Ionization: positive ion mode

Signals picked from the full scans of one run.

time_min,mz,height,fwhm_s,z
17.35,563.519,4.6e1,4,-
17.35,443.333,4.1e1,3,-
17.35,698.614,3.7e1,4,-
17.35,535.503,3.1e1,4,-
17.36,603.552,6.2e1,18,-
17.36,563.514,4.7e1,15,-
17.36,659.611,3.8e1,4,-
17.36,526.528,3.5e1,5,-
17.36,512.509,3.4e1,6,-
17.36,569.579,2.7e1,3,-
17.36,355.280,1.9e1,5,-
17.36,569.467,1.5e1,3,-
17.37,129.988,3.0e1,3,-
17.37,711.499,2.0e1,6,-
17.37,250.179,1.5e1,8,-
17.37,124.089,1.2e1,7,-
17.38,658.607,5.3e1,9,-
17.38,537.505,3.6e1,6,-
17.38,570.476,3.5e1,5,-
17.38,661.630,3.3e1,6,-
17.38,515.426,1.6e1,6,-
17.39,554.563,5.9e1,4,-
17.39,553.553,4.2e1,6,-
17.39,623.615,4.0e1,5,-
17.39,146.985,3.4e1,4,-
17.39,494.466,2.7e1,6,-
17.39,103.956,2.1e1,8,-
17.39,909.628,2.0e1,3,-
17.39,424.372,1.8e1,9,-
17.39,587.515,4.5e1,12,-
17.39,601.530,4.4e1,11,-
17.39,535.485,4.2e1,3,-
17.39,631.584,4.1e1,3,-
17.39,716.690,3.3e1,6,-
17.39,746.563,2.3e1,3,-
17.39,504.437,1.3e1,4,-
17.40,579.553,5.4e1,9,-
17.40,581.577,4.9e1,11,-
17.40,539.528,4.2e1,4,-
17.40,429.307,3.0e1,3,-
17.40,273.166,2.9e1,4,-
17.40,380.326,2.6e1,6,-
17.40,341.268,2.1e1,6,-
17.40,457.335,2.1e1,4,-
17.40,743.483,1.9e1,7,-
17.41,591.560,5.8e1,8,-
17.41,658.620,4.9e1,10,-
17.41,643.580,3.9e1,7,-
17.41,146.980,3.2e1,4,-
17.41,694.699,3.1e1,3,-
17.41,519.452,2.3e1,5,-
17.41,507.462,2.0e1,6,-
17.41,531.367,1.7e1,6,-
17.42,536.510,6.2e1,19,-
17.42,540.533,5.5e1,4,-
17.42,512.514,3.1e1,3,-
17.43,554.551,6.6e1,19,-
17.43,616.565,6.1e1,5,-
17.43,588.542,6.0e1,11,-
17.43,548.512,5.5e1,20,-
17.43,686.637,4.6e1,5,-
17.43,510.486,4.4e1,7,-
17.43,611.618,4.2e1,4,-
17.43,640.596,4.1e1,3,-
17.43,357.257,3.9e1,3,-
17.43,399.310,3.4e1,6,-
17.43,406.325,3.4e1,3,-
17.43,391.281,2.4e1,5,-
17.43,478.429,1.8e1,7,-
17.43,959.548,1.7e1,5,-
17.44,540.551,5.6e1,5,1
17.44,605.566,5.6e1,8,-
17.44,672.632,5.2e1,10,-
17.44,607.594,5.1e1,4,-
17.44,563.520,4.4e1,3,-
17.44,526.523,4.1e1,8,-
17.44,570.582,3.4e1,11,-
17.44,495.465,1.9e1,5,-
17.44,250.176,1.6e1,3,-
17.44,472.481,1.0e1,5,-
17.45,672.621,5.2e1,10,-
17.45,534.499,4.2e1,3,-
17.45,625.540,2.7e1,4,-
17.45,261.134,1.9e1,4,-
17.45,304.968,1.4e1,7,-
17.45,550.522,6.4e1,3,-
17.45,536.517,6.2e1,5,-
17.45,609.606,5.3e1,9,-
17.45,146.984,4.4e1,6,-
17.45,583.592,3.8e1,13,-
17.45,547.489,3.7e1,8,-
17.45,598.612,3.2e1,3,-
17.45,385.290,2.9e1,6,-
17.45,424.365,1.8e1,8,-
17.45,226.949,1.7e1,4,-
17.45,526.413,1.4e1,9,-
17.46,642.588,6.5e1,8,-
17.46,568.572,5.9e1,5,-
17.46,704.671,5.8e1,5,-
17.46,553.536,4.5e1,5,-
17.46,551.529,3.8e1,5,-
17.46,445.316,3.6e1,7,-
17.46,705.690,3.5e1,4,-
17.46,698.213,3.0e1,7,-
17.46,584.606,2.8e1,9,-
17.46,556.454,2.5e1,7,-
17.46,441.308,1.9e1,9,-
17.46,410.347,1.8e1,2,-
17.47,617.567,5.4e1,14,-
17.47,690.686,4.7e1,4,-
17.47,627.525,3.5e1,5,-
17.47,716.705,3.1e1,4,-
17.48,633.598,4.8e1,6,-
17.48,532.484,3.0e1,9,-
17.48,657.602,2.9e1,5,-
17.48,667.566,2.2e1,6,-
17.48,752.517,2.0e1,5,-
17.49,556.560,3.0e1,3,-
17.49,671.637,2.4e1,6,-
17.49,744.706,2.3e1,4,-
17.50,705.516,4.2e1,9,-
17.50,644.596,6.0e1,14,-
17.50,595.584,5.9e1,7,-
17.50,563.527,4.3e1,5,-
17.50,684.196,3.4e1,10,-
17.50,413.268,3.1e1,6,-
17.50,508.482,2.9e1,4,-
17.50,585.612,1.5e1,5,-
17.51,630.579,6.7e1,17,-
17.51,631.577,4.5e1,6,-
17.51,720.689,4.4e1,4,-
17.51,560.511,4.2e1,8,-
17.51,521.476,3.0e1,4,-
17.51,528.417,2.6e1,4,-
17.51,696.616,2.6e1,4,-
17.52,534.489,5.1e1,8,-
17.52,313.231,3.1e1,4,-
17.52,702.688,3.1e1,3,-
17.52,547.479,3.1e1,5,-
17.52,530.455,2.3e1,7,-
17.52,543.448,2.2e1,7,-
17.53,662.643,6.7e1,12,-
17.53,550.525,6.6e1,14,-
17.53,602.543,6.3e1,8,-
17.53,692.690,5.5e1,4,-
17.53,540.546,5.0e1,4,-
17.53,670.612,4.3e1,12,-
17.53,525.501,2.9e1,7,-
17.54,616.572,6.0e1,7,-
17.54,182.192,5.6e1,14,-
17.54,526.534,4.9e1,3,-
17.54,647.598,4.4e1,4,-
17.54,512.514,3.5e1,11,-
17.54,429.310,2.7e1,4,-
17.54,480.445,2.2e1,4,-
17.54,662.455,2.1e1,4,-
17.54,394.346,1.9e1,6,-
17.55,593.566,5.8e1,11,-
17.55,661.470,5.7e1,5,-
17.55,638.645,5.0e1,3,-
17.55,509.476,2.1e1,6,-
17.56,604.561,6.1e1,4,-
17.56,567.554,5.3e1,6,-
17.56,547.492,4.5e1,8,-
17.56,570.583,3.4e1,4,-
17.56,703.542,3.0e1,5,-
17.56,571.493,2.8e1,5,-
17.56,675.648,2.6e1,3,-
17.56,560.502,4.9e1,5,-
17.56,588.546,4.8e1,3,-
17.56,647.619,4.8e1,7,-
17.56,629.557,3.7e1,5,-
17.56,671.617,3.1e1,8,-
17.56,657.586,3.0e1,4,-
17.56,585.503,2.6e1,4,-
17.57,650.651,6.5e1,7,-
17.57,201.234,5.8e1,4,-
17.57,581.568,5.2e1,7,-
17.57,642.576,4.4e1,3,-
17.57,673.624,3.3e1,4,-
17.57,532.467,3.0e1,3,-
17.57,555.569,2.2e1,5,-
17.58,523.490,3.8e1,6,-
17.58,649.629,3.6e1,6,-
17.58,569.583,2.6e1,4,-
17.58,339.347,2.3e1,5,-
17.58,681.708,1.8e1,5,-
17.59,690.665,5.0e1,5,-
17.59,635.620,4.6e1,10,-
17.59,102.128,4.2e1,4,-
17.59,685.435,4.2e1,11,-
17.59,128.144,4.1e1,4,-
17.59,520.469,4.0e1,6,-
17.59,510.494,3.7e1,9,-
17.59,145.988,3.2e1,7,-
17.59,495.470,2.1e1,7,-
17.59,232.019,1.7e1,5,-
17.60,589.526,5.4e1,7,-
17.60,619.591,4.8e1,4,-
17.60,719.704,2.6e1,5,-
